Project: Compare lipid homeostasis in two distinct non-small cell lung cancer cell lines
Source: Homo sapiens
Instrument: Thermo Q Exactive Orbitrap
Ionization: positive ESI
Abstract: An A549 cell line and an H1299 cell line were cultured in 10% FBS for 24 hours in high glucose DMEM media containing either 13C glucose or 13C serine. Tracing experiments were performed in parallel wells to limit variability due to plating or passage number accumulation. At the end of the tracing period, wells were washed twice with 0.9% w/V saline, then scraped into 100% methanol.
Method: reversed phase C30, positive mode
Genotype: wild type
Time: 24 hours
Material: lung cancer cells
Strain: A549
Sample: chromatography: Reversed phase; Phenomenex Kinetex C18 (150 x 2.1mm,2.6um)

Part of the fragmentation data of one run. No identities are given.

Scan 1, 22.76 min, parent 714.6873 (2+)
105.0698; 0.53
106.0732; 0.03
117.0700; 0.03
122.0964; 0.07
131.0858; 0.04
384.3255; 0.10
385.3307; 0.06
386.3414; 1.00
387.3460; 0.03
401.3515; 0.03
402.3549; 0.02
403.3675; 0.13
414.3724; 0.11
415.3752; 0.16

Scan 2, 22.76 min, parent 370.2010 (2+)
70.0651; 0.03
76.1489; 0.01
83.8212; 0.02
84.0806; 0.06
86.0599; 0.04
114.0899; 0.01
121.0048; 0.01
121.0644; 0.01
121.1020; 0.02
126.0910; 0.01
133.0643; 0.03
139.9036; 0.01
145.0645; 0.02
145.1875; 0.01
161.8567; 0.01
197.3628; 0.01
198.1852; 0.04
199.1891; 0.03
215.2128; 0.01
215.5866; 0.02
222.1119; 0.02
225.8666; 0.02
324.3255; 0.02
325.3274; 0.07
328.1532; 0.07
352.1926; 0.03
356.2333; 0.02
370.2005; 1.00

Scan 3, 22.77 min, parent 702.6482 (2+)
81.0698; 0.03
95.0854; 0.03
105.0698; 0.39
106.0730; 0.06
109.1011; 0.02
117.0697; 0.18
118.0730; 0.04
120.0805; 0.02
122.0964; 0.06
131.0854; 0.22
132.0889; 0.06
143.0855; 0.03
145.1012; 0.08
159.1164; 0.04
173.1324; 0.03
187.1477; 0.05
201.1632; 0.04
355.2990; 0.12
356.3017; 0.13
358.3096; 0.18
367.2975; 0.04
368.3019; 0.05
375.3352; 0.05
384.3255; 0.78
385.3288; 1.00
401.3521; 0.36
402.3554; 0.43
666.6002; 0.11

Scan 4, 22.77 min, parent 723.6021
59.0059; 0.02
59.0493; 0.05
59.0606; 0.02
103.1256; 0.03
223.0942; 0.02
251.9166; 0.03
354.8858; 0.03
723.5993; 1.00

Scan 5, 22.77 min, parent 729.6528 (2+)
91.9912; 0.07
95.0853; 0.09
104.8147; 0.04
105.0697; 0.59
109.1013; 0.07
115.2721; 0.04
117.0698; 0.31
122.0964; 0.11
131.0852; 0.32
145.1011; 0.14
183.1163; 0.05
185.1329; 0.06
201.1642; 0.04
215.1799; 0.04
240.9194; 0.04
355.2995; 0.20
367.3011; 0.08
383.3297; 0.08
384.3259; 1.00
385.3285; 0.33
386.3406; 0.35
387.3447; 0.08
401.3532; 0.48
402.3547; 0.14
403.3672; 0.09
412.3570; 0.69
429.3838; 0.27
693.6276; 0.07

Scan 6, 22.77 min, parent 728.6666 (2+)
65.2087; 0.03
66.8918; 0.03
80.4638; 0.03
92.9556; 0.03
95.0859; 0.03
100.1125; 0.03
105.0699; 0.34
113.9647; 0.03
117.0696; 0.12
122.0966; 0.05
131.0853; 0.15
136.4123; 0.03
137.5742; 0.03
143.0853; 0.04
145.1013; 0.08
159.1164; 0.04
180.9505; 0.03
307.9426; 0.03
340.6321; 0.03
355.2999; 0.14
382.3845; 0.06
383.3870; 0.04
384.3254; 1.00
386.3414; 0.31
401.3524; 0.44
403.3698; 0.06
647.6364; 0.05
665.5932; 0.09

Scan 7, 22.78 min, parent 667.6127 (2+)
81.0698; 0.05
83.0855; 0.05
97.1010; 0.05
100.1121; 0.60
101.1152; 0.16
105.0698; 0.92
117.0694; 0.17
117.1383; 0.14
122.0964; 0.07
131.0852; 0.17
145.1006; 0.05
272.5159; 0.05
354.8635; 0.04
355.2988; 0.08
365.3595; 0.09
366.3672; 0.10
367.3734; 0.09
368.3795; 0.07
381.3830; 0.17
382.3867; 0.38
383.3929; 0.39
384.3254; 0.44
384.4014; 0.34
385.4050; 0.20
386.3411; 1.00
401.3512; 0.06
403.3660; 0.06
649.6514; 0.49

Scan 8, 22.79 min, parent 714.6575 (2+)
105.0698; 0.46
106.0732; 0.02
117.0702; 0.02
122.0963; 0.06
131.0853; 0.04
384.3264; 0.11
385.3281; 0.07
386.3412; 1.00
401.3531; 0.03
402.3564; 0.03
403.3681; 0.16
403.4211; 0.02
414.3738; 0.11
415.3772; 0.12

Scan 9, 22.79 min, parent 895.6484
88.9147; 0.03
116.9678; 0.39
184.0737; 0.06
195.0360; 1.00
384.3262; 0.06
652.2121; 0.03

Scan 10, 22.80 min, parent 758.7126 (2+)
58.0653; 0.09
63.0303; 0.03
66.0218; 0.04
74.0964; 1.00
91.9921; 0.08
103.1649; 0.04
105.0697; 0.46
111.3379; 0.03
117.0698; 0.05
122.0965; 0.04
131.0854; 0.08
134.8244; 0.04
214.9481; 0.04
270.9095; 0.04
355.2983; 0.09
355.8336; 0.04
367.2978; 0.05
384.3256; 0.68
386.3396; 0.19
392.0109; 0.04
401.3528; 0.30
412.3570; 0.05
414.3723; 0.95
429.3826; 0.05
431.3976; 0.20
504.2961; 0.04
622.2206; 0.05
695.6432; 0.07

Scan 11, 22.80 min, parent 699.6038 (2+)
63.0933; 0.05
63.2811; 0.05
64.5917; 0.05
66.8628; 0.05
90.2291; 0.05
95.0855; 0.07
100.1124; 0.10
105.0698; 0.79
117.0696; 0.25
120.0810; 0.06
122.0962; 0.21
131.0857; 0.29
143.0850; 0.08
145.1016; 0.11
350.8984; 0.06
353.2845; 0.06
355.3003; 0.11
365.2820; 0.08
382.3098; 0.42
384.3253; 1.00
399.3386; 0.33
400.3629; 0.26
401.3535; 0.34
417.3467; 0.23
467.1839; 0.06
663.5788; 0.09

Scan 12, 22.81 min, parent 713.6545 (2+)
54.9619; 0.03
60.3025; 0.04
64.3558; 0.03
77.4191; 0.04
80.6443; 0.03
95.0856; 0.04
105.0698; 0.75
117.0696; 0.12
122.0962; 0.12
131.0853; 0.15
134.6091; 0.04
145.1015; 0.06
174.3672; 0.05
187.1477; 0.06
262.7052; 0.04
301.0608; 0.04
355.3005; 0.10
384.3261; 0.60
386.3406; 0.20
387.3450; 0.05
401.3523; 0.19
412.3590; 0.08
414.3724; 1.00
431.3983; 0.16
695.6396; 0.07

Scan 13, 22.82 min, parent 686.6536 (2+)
69.0700; 0.02
81.0701; 0.02
97.1012; 0.02
105.0698; 1.00
106.0733; 0.18
109.1014; 0.03
117.0697; 0.11
118.0731; 0.02
122.0965; 0.13
131.0854; 0.16
132.0888; 0.04
145.1010; 0.06
187.1488; 0.03
201.1632; 0.03
294.2775; 0.02
355.2987; 0.06
356.3031; 0.07
358.3100; 0.03
367.2989; 0.02
384.3258; 0.36
385.3291; 0.54
386.3415; 0.90
387.3447; 0.96
401.3517; 0.13
402.3554; 0.14
403.3690; 0.13
404.3714; 0.13
668.6151; 0.04

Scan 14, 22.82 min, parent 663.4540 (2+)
51.1635; 0.03
53.2387; 0.03
55.8412; 0.04
57.0701; 0.05
62.6569; 0.03
79.2871; 0.04
83.3251; 0.03
96.9196; 0.04
100.1120; 0.35
117.1386; 0.11
127.9563; 0.04
136.1095; 0.04
194.9909; 0.05
220.3048; 0.04
364.3568; 0.21
381.3835; 0.62
383.1389; 0.18
383.3933; 0.05
439.2022; 0.50
495.2656; 1.00
551.3282; 0.41
607.3855; 0.08
645.6307; 0.31

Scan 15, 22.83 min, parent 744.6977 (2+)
59.0605; 0.09
60.0557; 0.05
60.0810; 0.17
105.0698; 0.55
117.0699; 0.08
120.0808; 0.03
122.0964; 0.08
129.0697; 0.03
131.0853; 0.14
145.1008; 0.04
171.1176; 0.03
173.1332; 0.05
276.9800; 0.03
355.2979; 0.09
367.3009; 0.04
382.3094; 0.04
384.3255; 0.77
386.3413; 1.00
399.3371; 0.07
400.3553; 0.07
401.3517; 0.43
403.3666; 0.29
414.3722; 0.03
417.3452; 0.04
484.4450; 0.03
663.5853; 0.04
667.6113; 0.08
681.5827; 0.03

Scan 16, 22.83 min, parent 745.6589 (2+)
59.0606; 0.05
60.0557; 0.04
60.0809; 0.11
105.0697; 0.45
106.0733; 0.09
117.0696; 0.10
122.0964; 0.08
131.0856; 0.20
159.1172; 0.04
355.2996; 0.16
356.3010; 0.06
367.2994; 0.07
383.3081; 0.05
384.2758; 0.06
384.3256; 1.00
385.3290; 0.39
386.3411; 0.43
387.3448; 0.45
401.3522; 0.61
402.3556; 0.20
403.3677; 0.08
404.3711; 0.09
484.0702; 0.04
587.4329; 0.04
665.5934; 0.13
668.6083; 0.06
720.4777; 0.05
750.1264; 0.04

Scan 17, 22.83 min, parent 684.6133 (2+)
100.1118; 0.41
101.1153; 0.21
105.0697; 0.67
106.0733; 0.13
117.0699; 0.28
117.1387; 0.08
118.0725; 0.06
123.0802; 0.06
131.0854; 0.36
132.0889; 0.10
145.1014; 0.18
187.1499; 0.07
261.0006; 0.06
355.3013; 0.11
356.3015; 0.14
365.3612; 0.13
367.3665; 0.06
381.3833; 0.18
382.3872; 0.45
383.3893; 0.54
384.3252; 0.83
384.3917; 0.15
385.3282; 1.00
386.3410; 0.21
401.3528; 0.25
402.3555; 0.32
604.1168; 0.06
648.6393; 0.53

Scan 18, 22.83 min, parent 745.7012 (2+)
59.0492; 0.06
60.0558; 0.05
60.0809; 0.15
91.9902; 0.04
100.8160; 0.04
105.0699; 0.46
106.0735; 0.05
117.0700; 0.10
122.0967; 0.07
131.0854; 0.17
132.0893; 0.04
145.1009; 0.07
215.1813; 0.05
355.2974; 0.11
356.3015; 0.06
367.2982; 0.06
384.3256; 1.00
385.3293; 0.35
386.3405; 0.48
387.3450; 0.49
393.5854; 0.04
401.3535; 0.66
402.3581; 0.17
403.3695; 0.10
404.3717; 0.09
435.7533; 0.04
665.5986; 0.10
682.5903; 0.05

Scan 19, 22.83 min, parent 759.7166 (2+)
55.0786; 0.05
58.0653; 0.06
59.0606; 1.00
74.0964; 0.69
75.0996; 0.06
97.0757; 0.10
99.3217; 0.06
105.0700; 0.34
106.0729; 0.07
109.0110; 0.06
117.0698; 0.11
131.0851; 0.06
135.5598; 0.05
159.5055; 0.05
272.8668; 0.05
307.4679; 0.05
359.8972; 0.06
384.3278; 0.27
385.3282; 0.24
387.3436; 0.09
401.3525; 0.15
402.3550; 0.15
404.3754; 0.06
414.3722; 0.29
415.3759; 0.35
422.5417; 0.06
432.3994; 0.08
504.2325; 0.07

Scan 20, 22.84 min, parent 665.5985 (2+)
55.0545; 0.02
83.0857; 0.05
95.0853; 0.02
100.1120; 1.00
117.1385; 0.22
364.3567; 0.24
366.3729; 0.27
381.3835; 0.97
383.3991; 0.95
384.3239; 0.03
647.6442; 0.58

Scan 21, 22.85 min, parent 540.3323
55.8632; 0.76
59.5858; 0.77
63.1745; 0.98
78.9319; 0.77
85.1460; 0.84
94.5592; 0.83
113.5744; 0.89
138.4166; 0.94
155.2785; 0.98
176.2786; 1.00

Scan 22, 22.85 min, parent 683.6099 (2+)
81.0697; 0.04
83.0853; 0.06
95.0854; 0.04
100.1120; 0.73
101.1153; 0.22
105.0699; 0.34
117.0696; 0.21
117.1386; 0.13
118.1418; 0.05
122.0962; 0.05
131.0856; 0.24
143.0854; 0.04
145.1010; 0.06
173.1330; 0.04
187.1487; 0.05
201.1640; 0.06
355.3002; 0.17
364.3562; 0.15
365.3606; 0.24
366.3621; 0.16
367.2995; 0.07
381.3840; 0.47
382.3868; 0.98
383.3896; 0.73
384.3254; 1.00
386.3394; 0.06
401.3522; 0.35
647.6349; 0.98

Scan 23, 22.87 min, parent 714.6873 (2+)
105.0698; 0.49
106.0731; 0.03
117.0698; 0.02
122.0963; 0.07
131.0857; 0.03
384.3240; 0.09
385.3287; 0.08
386.3415; 1.00
387.3403; 0.02
401.3535; 0.02
403.3686; 0.14
414.3719; 0.11
415.3753; 0.12
432.3996; 0.03

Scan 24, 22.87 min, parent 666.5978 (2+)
83.0855; 0.06
100.1120; 1.00
101.1093; 0.02
101.1154; 0.17
117.1386; 0.23
118.1417; 0.03
364.3579; 0.11
365.3600; 0.15
366.3720; 0.14
367.3756; 0.17
381.3837; 0.50
382.3868; 0.70
383.3991; 0.45
384.3277; 0.03
384.4023; 0.68
385.3279; 0.03
648.6473; 0.81

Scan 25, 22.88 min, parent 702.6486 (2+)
95.0855; 0.04
105.0698; 0.42
106.0732; 0.06
109.1009; 0.03
117.0697; 0.22
118.0734; 0.05
120.0808; 0.03
122.0963; 0.06
131.0854; 0.25
132.0886; 0.07
143.0854; 0.04
145.1011; 0.10
157.1010; 0.03
159.1163; 0.04
173.1321; 0.05
187.1486; 0.04
201.1636; 0.03
355.2990; 0.12
356.3017; 0.16
358.3102; 0.21
367.2984; 0.04
368.3022; 0.06
375.3372; 0.04
384.3256; 0.81
385.3289; 1.00
401.3521; 0.36
402.3553; 0.44
666.6013; 0.12

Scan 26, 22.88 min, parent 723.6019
59.0494; 0.04
59.0608; 0.04
120.8463; 0.02
156.8546; 0.02
221.0857; 0.02
272.9192; 0.02
285.2625; 0.02
355.8316; 0.02
723.5998; 1.00

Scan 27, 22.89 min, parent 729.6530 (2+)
91.9979; 0.07
97.1012; 0.04
105.0698; 0.73
105.6773; 0.04
117.0696; 0.28
120.0799; 0.04
122.0964; 0.12
131.0854; 0.37
145.1013; 0.14
159.1171; 0.04
187.1482; 0.06
215.1787; 0.08
285.2213; 0.05
328.6240; 0.04
355.2986; 0.16
383.3293; 0.06
384.3256; 1.00
385.3288; 0.34
386.3409; 0.47
387.3437; 0.07
401.3531; 0.45
402.3545; 0.12
403.3697; 0.05
412.3568; 0.76
429.3842; 0.28
492.5533; 0.04
693.6240; 0.06
697.3975; 0.06

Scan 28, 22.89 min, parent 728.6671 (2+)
50.9292; 0.03
61.1858; 0.03
62.6230; 0.03
63.0044; 0.03
65.0627; 0.02
90.9554; 0.03
105.0698; 0.33
117.0698; 0.13
122.0963; 0.05
131.0855; 0.22
145.1012; 0.09
215.3165; 0.04
292.4021; 0.04
355.2988; 0.14
367.2979; 0.05
382.3864; 0.05
384.3258; 1.00
386.3411; 0.32
401.3520; 0.45
403.3698; 0.05
483.5131; 0.04
647.6290; 0.09
665.5943; 0.09

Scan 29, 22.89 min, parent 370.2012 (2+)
50.9795; 0.01
62.8036; 0.01
63.9150; 0.01
65.9778; 0.01
70.0651; 0.02
84.0807; 0.07
86.0598; 0.04
107.0490; 0.04
121.0649; 0.02
133.0649; 0.03
163.0756; 0.02
173.4766; 0.01
175.8818; 0.02
195.0530; 0.02
198.1836; 0.02
199.1881; 0.05
222.1126; 0.02
316.3186; 0.02
325.3286; 0.10
328.1541; 0.10
352.1894; 0.04
370.2009; 1.00

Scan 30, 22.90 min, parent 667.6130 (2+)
91.9980; 0.04
95.0851; 0.04
100.1120; 0.54
101.1096; 0.04
101.1152; 0.21
105.0698; 0.79
117.0698; 0.13
117.1384; 0.10
122.0966; 0.08
131.0856; 0.16
145.1013; 0.05
355.2984; 0.10
365.3608; 0.08
366.3672; 0.06
367.2963; 0.04
367.3734; 0.11
368.3789; 0.06
381.3838; 0.17
382.3866; 0.39
383.3927; 0.33
384.3257; 0.50
384.4021; 0.29
385.4042; 0.19
386.3412; 1.00
401.3504; 0.05
403.3680; 0.05
572.4100; 0.04
649.6490; 0.48
